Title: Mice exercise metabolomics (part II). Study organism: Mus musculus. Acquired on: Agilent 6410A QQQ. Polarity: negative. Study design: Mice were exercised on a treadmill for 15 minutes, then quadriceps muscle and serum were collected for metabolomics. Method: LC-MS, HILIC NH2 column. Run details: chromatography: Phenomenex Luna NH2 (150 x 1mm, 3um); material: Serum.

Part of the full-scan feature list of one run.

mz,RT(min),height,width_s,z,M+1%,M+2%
143.109,6.33,7.3e3,15,1,15,-
786.530,6.38,5.7e4,13,1,48,-
848.545,6.43,2.5e4,12,1,52,21
619.290,6.43,2.2e4,12,1,35,16
249.039,6.48,7.6e3,36,1,15,-
824.546,6.50,5.0e3,13,-,-,-
760.515,6.52,1.1e4,14,1,46,-
329.193,6.57,1.3e4,11,1,21,9
758.499,6.58,4.8e3,11,1,41,-
243.046,6.63,6.9e3,12,1,12,8
261.058,6.63,5.4e3,35,-,-,-
820.514,6.65,4.6e3,13,1,52,-
247.043,6.68,1.8e4,35,-,-,-
129.094,6.75,5.0e3,10,-,-,-
145.089,6.78,7.9e3,9,-,-,-
175.094,6.80,4.9e3,7,-,-,-
175.044,7.03,1.9e4,269,-,-,-
321.096,7.05,9.3e3,9,1,17,14
182.014,7.07,9.4e4,10,1,7,6
149.988,7.08,8.9e3,10,1,6,7
539.139,7.12,1.1e4,46,1,24,-
268.078,7.17,5.1e3,34,1,21,-
267.081,7.22,3.9e4,5,1,14,-
539.145,7.22,1.2e4,5,-,-,-
255.240,7.22,7.3e3,5,-,-,-
248.980,7.22,6.1e3,5,-,-,-
261.064,7.22,4.6e3,5,-,-,-
207.077,7.23,1.3e4,5,-,-,-
173.100,7.23,5.8e3,5,-,-,-
139.991,7.23,5.4e3,5,-,-,-
135.038,7.23,5.1e3,5,-,-,-
978.979,7.32,1.1e4,4,-,-,-
996.011,7.32,9.7e3,138,1,26,-
955.972,7.33,2.6e4,243,1,24,38
207.070,7.33,1.4e4,44,-,-,-
261.058,7.35,5.1e3,9,-,-,-
208.935,7.43,4.5e3,28,-,-,-
242.177,7.45,3.5e4,12,1,17,-
278.153,7.45,4.6e3,13,-,-,-
180.067,7.52,5.4e4,24,1,11,-
539.138,7.57,1.4e4,31,1,21,-
261.057,7.62,5.9e3,26,-,-,-
541.137,7.62,5.6e3,31,1,24,-
247.041,7.63,2.3e4,30,-,-,-
255.234,7.67,7.5e3,154,-,-,-
248.973,7.70,6.4e3,33,-,-,-
181.967,7.73,5.0e3,11,-,-,-
271.005,7.82,2.6e4,18,1,8,11
521.033,7.85,1.4e4,19,1,15,23
628.176,7.87,1.4e4,55,1,26,13
646.047,7.87,5.2e3,20,1,21,-
771.062,7.90,9.7e3,18,-,-,-
896.077,7.92,8.9e3,24,1,26,-
771.478,7.97,7.4e3,25,2,97,-
1021.092,7.97,6.1e3,23,-,-,-
117.056,8.07,1.0e4,11,-,-,-
772.483,8.08,6.2e3,25,1,45,-
250.024,8.15,2.0e4,33,-,-,-
1189.629,8.17,6.3e3,28,-,-,-
750.082,8.18,3.5e4,36,-,-,-
1188.129,8.18,1.7e4,28,1,53,19
1125.622,8.18,1.7e4,27,1,46,16
1128.121,8.18,8.2e3,31,-,-,-
499.051,8.20,2.4e5,38,1,13,-
877.094,8.20,1.6e4,33,-,-,-
1124.125,8.22,8.4e4,29,1,55,53
752.079,8.22,1.0e4,36,-,-,-
936.602,8.22,8.0e3,29,2,62,-
124.008,8.23,3.1e6,31,1,3,5
249.022,8.23,2.8e5,33,-,-,-
624.066,8.23,9.6e4,36,1,18,26
251.019,8.23,2.7e4,35,1,8,-
374.037,8.23,2.1e4,39,-,-,-
1188.628,8.23,1.7e4,27,-,-,-
1187.131,8.23,1.6e4,28,2,176,-
1002.109,8.23,1.0e4,31,-,-,-
874.096,8.25,2.0e5,33,1,26,36
501.048,8.25,4.7e4,39,1,13,10
747.479,8.25,2.0e4,19,2,95,-
1124.624,8.25,1.6e4,27,-,-,-
1062.117,8.25,1.4e4,26,2,171,-
878.091,8.25,1.2e4,32,-,-,-
749.081,8.27,1.7e5,35,-,-,-
999.111,8.27,8.5e4,30,1,31,43
751.078,8.27,5.2e4,35,-,-,-
753.076,8.27,7.9e3,35,-,-,-
761.492,8.27,5.1e3,24,2,72,-
1061.616,8.28,2.2e4,28,-,-,-
79.958,8.28,1.9e4,29,-,-,-
1003.108,8.28,7.1e3,31,1,30,-
1186.630,8.30,2.3e4,27,-,-,-
734.470,8.30,5.2e3,22,2,96,-
748.485,8.35,2.1e4,29,-,-,-
749.490,8.42,1.1e4,29,-,-,-
735.476,8.43,7.1e3,30,2,76,-
166.017,8.52,2.1e4,10,1,7,5
131.082,8.57,1.1e4,24,1,10,-
736.484,8.57,7.7e3,35,-,-,-
118.051,8.57,7.6e3,21,-,-,-
174.088,8.58,1.1e4,24,-,-,-
521.032,8.60,1.3e4,28,1,16,24
152.002,8.62,1.5e4,12,1,7,6
736.986,8.63,5.9e3,31,-,-,-
196.028,8.65,2.9e4,12,1,8,6
723.478,8.67,1.7e4,29,2,92,-
271.004,8.70,2.5e4,35,1,9,10
178.019,8.70,6.8e3,14,1,10,-
737.492,8.75,6.3e3,37,-,-,-
145.063,8.82,2.2e5,24,1,7,1
127.052,8.85,1.9e4,24,-,-,-
724.485,8.85,1.8e4,35,2,76,-
128.039,8.85,6.5e3,24,-,-,-
292.059,8.87,5.0e3,21,-,-,-
124.999,8.88,2.2e4,10,-,-,-
737.995,8.88,4.9e3,36,-,-,-
711.477,8.95,6.0e3,29,2,75,-
261.136,9.02,1.9e4,20,1,17,-
725.492,9.03,1.1e4,42,2,71,-
248.974,9.10,6.5e3,61,-,-,-
966.001,9.10,5.2e3,154,-,-,-
980.017,9.28,4.9e4,155,-,-,-
524.300,9.42,4.7e3,11,1,30,10
249.038,9.48,1.1e4,37,-,-,-
261.058,9.48,8.2e3,31,1,17,-
568.269,9.50,9.1e3,10,1,31,-
247.042,9.52,2.8e4,33,-,-,-
283.086,9.60,5.4e3,14,-,-,-
208.935,9.60,5.3e3,15,-,-,-
154.063,9.65,5.5e4,21,1,9,-
131.047,9.67,2.1e4,15,1,8,-
247.117,9.67,8.3e3,16,1,18,-
202.053,9.67,5.5e3,10,-,-,-
309.083,9.72,5.8e3,8,1,15,-
298.990,9.73,1.0e4,11,-,-,-
270.976,9.73,7.5e3,12,-,-,-
288.985,9.73,6.7e3,10,1,16,11
114.024,9.73,5.5e3,29,-,-,-
221.013,9.77,4.8e4,21,1,12,6
148.990,9.77,5.8e3,23,-,-,-
187.043,9.87,4.7e5,25,1,7,1
186.046,9.87,1.0e5,25,-,-,-
115.022,9.87,1.9e4,26,1,5,-
386.112,9.93,5.6e3,26,1,18,11
293.034,9.98,2.3e4,16,1,16,-
201.038,9.98,2.2e4,16,1,9,3
89.025,10.00,5.2e3,22,-,-,-
1010.027,10.02,2.6e4,15,1,24,5
168.078,10.03,2.7e4,20,-,-,-
195.125,10.03,1.7e4,19,1,13,-
239.116,10.05,9.6e5,19,1,12,1
501.220,10.05,1.8e5,16,1,25,4
479.237,10.05,1.7e5,14,1,25,4
763.324,10.05,4.3e4,16,1,38,9
351.129,10.05,1.6e4,14,1,16,4
1025.428,10.07,1.1e4,14,1,50,15
166.099,10.10,1.4e4,19,-,-,-
821.283,10.15,6.3e3,20,1,37,45
297.074,10.17,5.6e4,34,1,13,34
559.178,10.17,1.7e4,24,1,27,37
321.118,10.17,6.3e3,18,-,-,-
261.098,10.17,5.7e3,9,1,15,-
232.071,10.17,4.6e3,21,-,-,-
261.097,10.20,6.4e3,21,1,13,-
617.136,10.23,5.3e3,17,1,24,70
355.032,10.25,1.0e4,28,-,-,-
189.043,10.25,5.0e3,9,-,-,-
357.031,10.27,7.1e3,27,-,-,-
218.105,10.33,7.1e4,11,1,11,2
254.081,10.33,6.6e3,10,-,-,-
128.036,10.48,1.4e4,12,-,-,-
247.042,10.58,7.9e3,39,-,-,-
146.047,10.72,6.8e3,12,-,-,-
141.018,10.77,2.1e4,95,-,-,-
173.105,10.85,5.0e3,48,-,-,-
283.059,11.00,6.2e4,22,1,13,33
305.040,11.00,7.9e3,20,-,-,-
531.147,11.02,2.5e4,15,1,23,37
154.063,11.02,2.0e4,16,1,8,2
307.103,11.02,1.4e4,15,1,16,-
779.235,11.02,9.6e3,12,1,38,47
589.105,11.02,8.2e3,17,1,27,-
225.100,11.03,7.0e5,16,1,11,1
473.188,11.03,1.0e5,12,1,22,4
247.081,11.03,2.7e4,17,-,-,-
451.206,11.03,2.6e4,11,1,22,5
721.276,11.03,2.2e4,10,1,35,9
181.110,11.03,1.8e4,16,-,-,-
969.364,11.03,5.7e3,10,1,46,15
591.102,11.07,5.4e3,16,1,29,21
341.017,11.08,1.3e4,26,1,13,63
59.015,11.27,5.6e3,98,-,-,-
135.032,11.57,1.1e4,20,-,-,-
966.001,11.68,8.3e3,208,-,-,-
203.104,11.72,5.9e3,11,1,11,-
245.045,11.85,6.4e3,12,1,9,-
697.489,11.87,5.6e3,10,1,39,-
179.057,11.93,5.5e3,13,-,-,-
286.062,12.08,5.4e3,14,1,16,-
673.481,12.15,5.3e3,14,1,39,17
145.100,12.17,5.4e3,35,-,-,-
